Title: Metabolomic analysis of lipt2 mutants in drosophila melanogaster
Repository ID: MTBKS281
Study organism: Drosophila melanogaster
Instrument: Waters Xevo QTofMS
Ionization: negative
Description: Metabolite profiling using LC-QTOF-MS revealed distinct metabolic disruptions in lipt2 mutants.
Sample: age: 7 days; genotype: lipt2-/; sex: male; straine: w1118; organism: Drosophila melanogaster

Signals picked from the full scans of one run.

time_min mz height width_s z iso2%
1.55 278.040 6.1e0 6 - -
1.57 157.995 1.3e1 3 - -
1.58 181.068 1.9e1 5 - -
1.61 110.898 1.2e1 10 - -
1.61 134.944 1.0e1 8 - -
1.61 124.009 5.1e0 6 - -
1.62 74.940 4.1e0 9 - -
1.63 202.989 2.9e1 12 - -
1.63 143.044 8.3e0 4 - -
1.63 131.091 4.1e0 6 - -
1.63 120.039 2.0e0 6 - -
1.64 178.940 4.1e0 7 - -
1.64 87.008 3.0e0 6 - -
1.65 142.019 1.5e1 6 - -
1.65 244.967 9.1e0 7 - -
1.65 168.838 8.1e0 9 - -
1.67 158.991 2.2e1 4 - -
1.67 108.901 1.4e1 8 - -
1.68 181.070 1.6e1 7 - -
1.68 157.996 1.3e1 4 - -
1.71 118.924 2.8e1 8 - -
1.71 336.963 3.9e0 6 - -
1.74 61.018 2.0e0 7 - -
1.75 117.929 4.1e0 6 - -
1.76 119.035 1.7e1 24 - -
1.77 131.094 9.1e0 4 - -
1.78 114.060 8.1e0 5 - -
1.79 158.991 2.3e1 8 - -
1.79 112.985 1.1e1 10 - -
1.79 60.020 6.1e0 11 - -
1.79 314.977 3.0e0 10 - -
1.81 108.904 1.6e1 11 - -
1.81 116.972 1.1e1 12 - -
1.81 323.146 8.1e0 6 - -
1.82 128.959 1.1e1 4 - -
1.82 134.945 9.1e0 7 - -
1.84 170.834 8.1e0 8 - -
1.85 131.085 8.1e0 6 - -
1.86 281.976 1.7e1 15 - -
1.88 146.263 2.5e1 8 - -
1.88 70.947 2.4e1 28 - -
1.89 353.039 2.1e1 12 - -
1.89 168.031 2.0e1 11 - -
1.90 228.048 1.7e1 6 - -
1.90 293.095 1.0e1 5 - -
1.91 184.005 2.3e1 12 - -
1.92 204.003 1.1e1 5 - -
1.93 132.949 7.1e0 6 - -
1.95 130.086 2.5e1 5 - -
1.95 148.921 3.0e0 5 - -
1.96 219.980 2.2e1 4 - -
1.97 181.066 7.1e0 7 - -
1.98 266.004 9.1e0 7 - -
2.00 230.008 1.3e1 4 - -
2.00 406.969 1.2e1 8 - -
2.00 234.968 4.1e0 4 - -
2.02 244.019 1.6e1 6 - -
2.02 219.008 3.0e0 8 - -
2.02 185.998 3.0e0 8 - -
2.03 267.968 1.5e1 4 - -
2.03 136.886 5.1e0 6 - -
2.03 140.015 5.1e0 15 - -
2.04 148.050 1.8e1 6 - -
2.05 221.976 1.6e1 11 - -
2.05 120.929 5.1e0 6 - -
2.06 226.995 5.1e0 6 - -
2.06 74.940 4.1e0 6 - -
2.09 72.944 2.0e1 11 - -
2.09 240.970 1.3e1 9 - -
2.09 172.827 7.1e0 8 - -
2.09 108.900 6.1e0 5 - -
2.12 158.987 2.4e1 8 - -
2.12 116.976 1.0e1 6 - -
2.13 202.987 1.9e1 6 - -
2.14 157.992 1.9e1 17 - -
2.14 192.960 7.1e0 12 - -
2.14 140.006 5.1e0 5 - -
2.17 119.036 2.0e1 10 - -
2.17 112.987 1.6e1 8 - -
2.17 61.020 3.0e0 6 - -
2.19 134.944 1.0e1 9 - -
2.19 244.965 7.1e0 6 - -
2.20 110.899 1.3e1 12 - -
2.20 238.992 6.1e0 6 - -
2.20 120.926 6.1e0 5 - -
2.21 116.931 1.0e1 12 - -
2.21 144.971 6.1e0 12 - -
2.23 132.944 1.9e1 15 - -
2.23 108.904 1.8e1 11 - -
2.23 114.053 7.1e0 6 - -
2.23 234.977 6.1e0 3 - -
2.27 116.927 1.8e1 4 1 -
2.28 70.946 1.6e1 9 - -
2.28 104.952 4.1e0 5 - -
2.30 158.990 2.8e1 22 - -
2.30 102.956 1.3e1 3 - -
2.30 60.016 6.0e0 4 - -
2.30 168.830 5.1e0 5 - -
2.30 193.040 2.0e0 3 - -
2.31 338.937 3.0e0 5 - -
2.33 240.974 1.2e1 10 - -
2.33 236.090 7.1e0 4 - -
2.33 99.010 4.1e0 9 - -
2.34 142.016 8.2e0 15 - -
2.34 74.941 6.6e0 8 - -
2.35 134.942 1.0e1 8 - -
2.35 140.014 4.1e0 8 - -
2.37 195.807 5.1e0 6 - -
2.37 228.991 5.1e0 7 - -
2.39 119.035 1.5e1 14 - -
2.39 242.967 4.1e0 8 - -
2.40 99.006 9.1e0 5 - -
2.41 132.944 1.2e1 7 - -
2.41 87.005 6.8e0 7 - -
2.41 185.029 6.3e0 5 - -
2.42 391.002 5.3e0 6 - -
2.42 113.025 4.1e0 7 - -
2.44 157.991 1.8e1 8 - -
2.44 128.958 1.1e1 6 - -
2.44 218.005 8.1e0 4 - -
2.44 177.042 7.1e0 6 - -
2.44 72.995 6.1e0 10 - -
2.44 336.977 3.0e0 6 - -
2.45 170.832 9.0e0 5 - -
2.45 413.091 7.1e0 5 - -
2.45 114.054 6.1e0 4 - -
2.45 354.949 2.0e0 8 - -
2.46 429.064 2.4e1 8 - -
2.46 293.026 1.6e1 8 - -
2.46 89.024 1.3e1 11 - -
2.46 116.932 8.1e0 5 - -
2.46 75.007 4.6e0 5 - -
2.47 279.018 9.1e0 9 - -
2.47 253.009 9.1e0 8 - -
2.48 181.073 1.4e1 6 - -
2.48 71.018 6.1e0 6 - -
2.48 60.017 4.1e0 2 - -
2.49 108.898 1.0e1 4 - -
2.49 75.011 4.1e0 7 - -
2.49 102.954 3.0e0 6 - -
2.52 70.949 9.1e0 4 - -
2.52 110.900 8.1e0 8 - -
2.52 149.046 6.1e0 6 - -
2.53 119.032 1.4e1 12 - -
2.53 116.971 7.1e0 4 - -
2.54 268.981 1.7e1 10 - -
2.54 146.048 4.1e0 6 - -
2.61 330.987 1.4e1 8 - -
2.62 180.930 2.0e1 4 - -
2.62 135.027 1.6e1 8 - -
2.62 116.927 1.3e1 6 - -
2.62 130.024 5.1e0 6 - -
2.63 165.042 1.2e1 5 - -
2.63 87.012 4.8e0 4 - -
2.63 199.738 2.0e0 6 - -
2.65 195.300 1.9e1 6 - -
2.65 165.038 1.8e1 9 - -
2.65 200.609 2.0e0 6 - -
2.66 397.076 3.0e1 4 - -
2.66 98.976 2.0e1 8 - -
2.66 760.734 1.8e1 4 - -
2.66 896.660 7.1e0 6 - -
2.66 98.175 6.6e0 5 - -
2.66 370.828 5.1e0 6 - -
2.66 113.025 4.1e0 5 - -
2.66 61.018 3.0e0 7 - -
2.67 400.097 1.9e1 5 - -
2.67 352.857 1.4e1 6 - -
2.67 700.711 1.3e1 5 - -
2.67 332.876 1.3e1 4 - -
2.67 813.963 1.1e1 5 - -
2.67 99.261 4.1e0 6 - -
2.67 99.530 4.1e0 3 - -
2.68 412.876 2.8e1 3 - -
2.68 466.805 2.7e1 5 - -
2.68 198.919 2.0e1 5 - -
2.68 548.811 1.3e1 4 - -
2.68 510.856 1.3e1 4 - -
2.68 602.738 9.1e0 6 - -
2.69 99.010 2.3e1 10 - -
2.69 368.835 2.1e1 7 - -
2.69 191.021 2.1e1 8 - -
2.69 60.021 5.1e0 4 - -
2.70 99.006 2.2e1 13 - -
2.70 181.070 1.0e1 9 - -
2.70 75.008 9.1e0 3 - -
2.72 219.045 1.0e1 6 - -
2.72 72.994 7.9e0 8 - -
2.72 195.497 5.9e0 5 - -
2.72 111.015 5.7e0 9 - -
2.72 114.054 5.0e0 7 - -
2.72 404.807 3.0e0 6 - -
2.73 172.902 2.0e1 4 - -
2.73 154.924 1.8e1 6 - -
2.73 208.982 1.7e1 8 - -
2.73 179.056 1.4e1 5 - -
2.73 87.009 7.8e0 6 - -
2.74 136.891 1.8e1 7 - -
2.74 116.930 1.4e1 10 - -
2.74 306.836 1.2e1 6 - -
2.74 71.018 5.1e0 4 - -
2.76 110.902 1.7e1 4 - -
2.76 74.939 1.4e1 4 - -
2.76 89.021 7.1e0 6 - -
2.76 92.925 7.1e0 5 - -
2.77 268.984 8.1e0 6 - -
2.77 120.929 7.1e0 2 - -
2.77 204.089 5.1e0 6 - -
2.77 210.978 5.1e0 7 - -
2.79 116.972 1.0e1 6 - -
2.79 112.892 6.1e0 4 - -
2.80 108.903 2.5e1 6 - -
2.81 192.954 7.1e0 6 - -
2.81 330.881 4.1e0 7 - -
2.82 198.040 2.0e0 6 - -
2.83 140.008 2.8e1 6 - -
2.83 116.926 1.3e1 4 - -
2.83 74.942 1.1e1 4 - -
2.83 156.104 5.1e0 9 - -
2.84 202.983 2.2e1 7 - -
2.84 197.051 1.1e1 6 - -
2.84 197.810 1.0e1 4 - -
2.86 124.017 1.5e1 3 - -
2.86 194.949 1.1e1 4 - -
2.86 119.032 1.1e1 11 - -
2.87 202.989 1.8e1 7 - -
2.88 171.839 7.1e0 4 - -
2.88 60.019 3.0e0 7 - -
2.89 245.046 9.1e0 6 - -
2.89 87.009 4.7e0 6 - -
2.89 368.074 2.0e0 6 - -
2.90 134.046 3.0e1 4 - -
2.90 132.949 1.5e1 3 - -
2.93 120.032 3.0e0 5 - -
2.94 116.928 9.0e0 4 - -
2.95 181.067 1.0e1 5 - -
2.95 102.959 4.1e0 5 - -
2.95 105.016 2.0e0 8 - -
2.97 130.967 2.0e0 6 - -
2.98 132.945 1.1e1 5 - -
2.98 314.967 5.1e0 7 - -
2.98 103.005 4.1e0 6 - -
3.00 125.041 4.1e0 8 - -
3.00 70.944 2.0e0 5 - -
3.01 192.961 4.1e0 7 - -
3.02 129.017 1.2e1 6 - -
3.03 238.999 6.1e0 7 - -
3.03 125.046 4.1e0 10 - -
3.04 155.001 4.1e0 5 - -
3.04 60.021 4.1e0 10 - -
3.04 151.056 2.0e0 6 - -
3.05 99.007 2.5e1 10 - -
3.05 112.986 2.2e1 15 - -
3.05 78.956 7.1e0 6 - -
3.08 108.902 5.4e0 5 - -
3.08 87.014 3.0e0 3 - -
3.09 202.986 1.9e1 13 - -
3.09 142.016 6.6e0 5 - -
3.11 157.995 1.6e1 8 - -
3.12 135.033 5.1e0 6 - -
3.14 128.960 1.8e1 18 - -
3.14 193.035 1.4e1 6 - -
3.14 144.972 8.1e0 11 - -
3.15 158.986 2.7e1 13 - -
3.15 308.945 3.0e0 6 - -
3.16 116.933 5.1e0 6 - -
3.17 128.955 1.6e1 11 - -
3.17 194.941 5.1e0 6 - -
3.23 181.070 1.4e1 8 - -
3.23 157.993 1.2e1 7 - -
3.24 289.032 2.9e1 7 - -
3.24 158.991 2.2e1 4 - -
3.25 102.957 8.1e0 6 - -
3.28 178.037 6.1e0 6 - -
3.29 108.904 2.3e1 8 - -
3.29 116.972 1.1e1 8 - -
3.29 128.959 1.0e1 2 - -
3.30 110.897 1.7e1 5 - -
3.30 80.976 1.4e1 6 - -
3.30 94.926 7.9e0 5 - -
3.32 168.837 1.7e1 6 - -
3.33 253.008 2.5e1 6 - -
3.33 136.888 1.3e1 5 - -
3.35 172.833 2.5e1 13 - -
3.35 590.952 1.8e1 4 - -
3.35 254.968 1.7e1 6 - -
3.35 446.053 4.1e0 6 - -
3.36 195.050 2.4e1 6 - -
3.36 418.925 7.0e0 4 - -
3.36 208.984 6.1e0 6 - -
3.36 438.923 5.1e0 4 - -
3.36 431.044 5.1e0 5 - -
3.36 114.052 5.1e0 13 - -
3.37 228.963 2.0e1 8 - -
3.37 130.938 3.0e0 6 - -
3.38 119.034 2.3e1 18 - -
3.38 246.936 2.2e1 6 - -
3.38 454.915 1.4e1 7 - -
3.38 230.964 1.2e1 5 - -
3.38 294.153 8.1e0 5 - -
3.39 170.837 1.1e1 6 - -
3.39 146.041 2.0e0 5 - -
3.39 198.030 2.0e0 6 - -
3.43 94.924 1.1e1 8 - -
3.43 112.894 6.1e0 11 - -
3.43 156.107 4.1e0 6 - -
3.43 102.960 4.1e0 6 - -
3.44 92.928 2.0e1 5 - -
3.44 306.930 5.1e0 5 - -
3.45 114.057 8.1e0 8 - -
3.46 74.940 2.1e1 9 - -
3.46 349.963 4.1e0 4 - -
3.47 87.009 7.1e0 8 - -
3.47 204.092 7.1e0 10 - -
3.47 137.889 6.1e0 6 - -
3.47 130.944 5.1e0 4 - -
3.49 132.945 2.5e1 21 - -
3.49 174.825 1.1e1 4 - -
3.50 101.022 1.0e1 8 - -
3.50 60.015 5.1e0 7 - -
3.51 116.927 1.3e1 8 - -
3.52 142.022 9.8e0 7 - -
3.52 102.954 8.1e0 7 - -
3.54 108.904 2.0e1 6 - -
3.54 134.941 1.1e1 11 - -
3.56 133.050 2.2e1 4 - -
3.56 223.023 3.0e0 7 - -
3.58 199.804 2.0e1 7 - -
3.58 60.020 7.1e0 15 - -
3.59 310.004 5.1e0 6 - -
3.59 332.952 2.0e0 7 - -
3.63 158.988 2.8e1 9 - -
3.64 171.006 2.1e1 6 - -
3.64 142.019 8.1e0 11 - -
3.64 204.097 4.1e0 6 - -
3.64 156.108 3.0e0 6 - -
3.65 303.040 2.2e1 6 - -
3.65 341.006 9.7e0 8 - -
3.65 192.956 4.1e0 3 - -
3.67 128.959 1.5e1 13 - -
3.67 134.897 9.7e0 5 - -
3.67 170.079 2.0e0 6 - -
3.68 118.924 2.6e1 15 - -
3.68 116.973 2.3e1 26 - -
3.70 112.988 1.3e1 6 - -
3.70 130.946 8.1e0 10 - -
3.70 143.978 4.1e0 3 - -
3.71 132.948 2.1e1 7 - -
3.71 168.837 1.2e1 19 - -
3.71 74.939 1.2e1 8 - -
3.71 240.962 1.0e1 6 - -
3.71 146.991 3.0e0 7 - -
3.71 174.112 2.0e0 6 - -
3.72 170.079 2.0e0 6 - -
3.74 146.041 2.2e1 4 - -
3.74 170.831 1.3e1 6 - -
3.75 60.016 8.0e0 6 - -
3.75 341.111 2.0e0 5 - -
3.77 190.047 9.1e0 5 - -
3.77 304.055 7.1e0 4 - -
3.78 112.985 1.3e1 4 - -
3.79 61.986 6.1e0 4 - -
3.80 134.943 1.6e1 8 - -
3.80 195.810 1.3e1 5 - -
3.80 238.989 6.1e0 6 - -
3.80 118.974 4.1e0 8 - -
3.81 110.899 2.2e1 8 - -
3.81 157.992 1.8e1 13 - -
3.81 144.973 9.1e0 11 - -
3.81 94.928 7.1e0 9 - -
3.81 254.967 5.1e0 8 - -
3.82 172.831 1.7e1 11 - -
3.82 94.925 7.1e0 15 - -
3.82 244.043 4.1e0 8 - -
3.82 257.819 3.6e0 4 - -
3.82 104.951 3.0e0 5 - -
3.84 197.805 1.7e1 6 - -
3.84 160.933 1.3e1 10 - -
3.84 105.024 4.1e0 4 - -
3.85 134.894 1.4e1 11 - -
3.85 116.929 1.0e1 16 - -
3.86 160.938 2.1e1 5 - -
3.86 128.957 1.5e1 6 - -
3.87 172.828 1.2e1 3 - -
3.87 114.062 9.1e0 8 - -
3.87 102.955 7.1e0 5 - -
3.87 117.928 3.0e0 6 - -
3.89 202.985 2.0e1 18 - -
3.89 300.044 9.1e0 4 - -
3.89 255.829 2.0e0 6 - -
3.91 229.011 2.2e1 3 - -
3.91 197.031 1.1e1 5 - -
3.91 125.048 6.1e0 4 - -
3.91 242.963 5.1e0 5 - -
3.91 153.867 3.0e0 4 - -
3.93 171.005 9.3e0 8 - -
3.93 120.929 9.1e0 8 - -
3.93 322.963 3.0e0 6 - -
3.94 181.068 1.3e1 5 - -
3.94 188.965 3.0e0 6 - -
